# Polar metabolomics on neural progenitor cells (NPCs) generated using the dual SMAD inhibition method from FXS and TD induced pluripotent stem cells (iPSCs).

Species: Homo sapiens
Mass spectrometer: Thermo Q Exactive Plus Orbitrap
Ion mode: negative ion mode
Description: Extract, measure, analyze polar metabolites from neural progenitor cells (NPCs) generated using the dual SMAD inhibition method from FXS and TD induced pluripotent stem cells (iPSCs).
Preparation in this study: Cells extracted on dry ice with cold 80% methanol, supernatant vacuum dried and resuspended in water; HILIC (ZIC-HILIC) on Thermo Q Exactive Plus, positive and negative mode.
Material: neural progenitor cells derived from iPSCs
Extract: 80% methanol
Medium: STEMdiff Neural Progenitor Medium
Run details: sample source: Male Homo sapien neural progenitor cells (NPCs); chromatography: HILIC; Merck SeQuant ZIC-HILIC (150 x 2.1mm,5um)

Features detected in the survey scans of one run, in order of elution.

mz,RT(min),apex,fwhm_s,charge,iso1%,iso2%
254.105,7.90,1.8e5,4,-,-,-
139.983,7.93,1.1e6,13,-,-,-
283.114,7.93,6.4e5,8,1,10,16
220.083,7.93,2.1e5,8,-,-,-
396.095,7.93,1.7e5,18,-,-,-
138.066,7.95,1.0e6,11,-,-,-
188.020,7.95,9.6e5,13,-,-,-
152.045,7.95,6.2e5,10,-,-,-
197.021,7.95,5.1e5,11,-,-,-
94.028,7.95,4.2e5,13,-,-,-
115.014,7.95,4.1e5,8,-,-,-
161.082,7.95,4.1e5,13,-,-,-
190.017,7.95,3.5e5,11,-,-,-
176.046,7.95,3.5e5,10,-,-,-
151.050,7.95,3.2e5,13,-,-,-
119.060,7.95,3.2e5,21,-,-,-
168.040,7.95,3.0e5,6,-,-,-
203.057,7.95,3.0e5,11,-,-,-
169.051,7.95,3.0e5,11,-,-,-
217.072,7.95,2.8e5,11,-,-,-
218.104,7.95,2.8e5,33,-,-,-
155.045,7.95,2.5e5,7,-,-,-
166.038,7.95,2.5e5,11,-,-,-
185.046,7.95,2.4e5,11,-,-,-
153.029,7.95,2.3e5,10,-,-,-
182.056,7.95,2.3e5,10,-,-,-
117.045,7.95,2.3e5,7,-,-,-
252.100,7.95,2.2e5,7,-,-,-
172.051,7.95,2.2e5,8,-,-,-
201.089,7.95,2.0e5,8,-,-,-
240.089,7.95,2.0e5,10,-,-,-
251.105,7.95,1.9e5,11,-,-,-
141.029,7.95,1.9e5,13,-,-,-
253.084,7.95,1.8e5,10,-,-,-
164.065,7.95,1.7e5,11,-,-,-
108.044,7.95,1.7e5,18,-,-,-
153.041,7.95,1.6e5,6,-,-,-
217.083,7.95,1.6e5,10,-,-,-
273.111,7.95,1.5e5,4,-,-,-
197.092,7.95,1.5e5,13,-,-,-
234.099,7.95,1.5e5,7,-,-,-
221.067,7.95,1.4e5,4,-,-,-
124.039,7.95,1.4e5,16,-,-,-
215.042,7.95,1.4e5,8,-,-,-
387.165,7.96,7.8e5,7,1,14,-
256.096,7.96,5.8e5,11,-,-,-
230.104,7.96,3.0e5,7,-,-,-
229.084,7.96,2.7e5,10,-,-,-
226.073,7.96,2.6e5,7,-,-,-
223.073,7.96,2.1e5,4,-,-,-
257.116,7.96,1.9e5,10,-,-,-
266.116,7.96,1.3e5,10,-,-,-
108.019,7.97,1.1e6,10,-,-,-
242.080,7.97,9.1e5,11,1,10,-
94.003,7.97,8.2e5,7,-,-,-
292.073,7.97,7.8e5,10,1,7,35
310.126,7.97,6.8e5,10,1,11,-
214.073,7.97,5.8e5,13,-,-,-
108.055,7.97,5.3e5,11,-,-,-
89.042,7.97,4.8e5,11,-,-,-
112.050,7.97,4.4e5,16,-,-,-
96.055,7.97,4.1e5,13,-,-,-
164.082,7.97,3.9e5,10,-,-,-
132.019,7.97,3.7e5,11,-,-,-
104.024,7.97,3.4e5,11,-,-,-
76.003,7.97,3.1e5,8,-,-,-
158.035,7.97,2.7e5,11,-,-,-
162.030,7.97,2.6e5,11,-,-,-
100.003,7.97,2.5e5,11,-,-,-
95.060,7.97,2.2e5,7,-,-,-
176.082,7.97,2.2e5,13,-,-,-
141.066,7.97,2.0e5,7,-,-,-
190.061,7.97,1.9e5,6,-,-,-
158.054,7.97,1.9e5,8,-,-,-
126.018,7.97,1.9e5,14,-,-,-
92.032,7.97,1.8e5,10,-,-,-
79.029,7.97,1.7e5,6,-,-,-
153.066,7.97,1.5e5,6,-,-,-
137.071,7.97,1.5e5,7,-,-,-
341.072,7.97,1.4e5,10,-,-,-
378.085,7.98,1.6e5,18,-,-,-
366.109,8.00,1.1e6,16,-,-,-
101.023,8.00,1.1e6,23,-,-,-
254.015,8.00,7.7e5,14,-,-,-
103.998,8.00,1.9e5,30,-,-,-
236.005,8.00,1.8e5,10,-,-,-
242.052,8.00,1.8e5,13,-,-,-
90.970,8.00,1.8e5,24,-,-,-
164.071,8.00,1.4e5,13,-,-,-
382.551,8.00,1.8e5,10,-,-,-
71.012,8.02,1.2e6,24,-,-,-
116.070,8.02,5.3e5,100,-,-,-
547.169,8.02,2.1e5,10,1,26,-
282.065,8.02,2.0e5,18,-,-,-
445.083,8.02,1.9e5,14,1,20,-
215.022,8.02,1.9e5,7,-,-,-
253.121,8.02,1.3e5,8,-,-,-
113.023,8.04,1.1e6,27,-,-,-
154.061,8.04,9.5e5,23,-,-,-
179.055,8.04,8.2e5,17,-,-,-
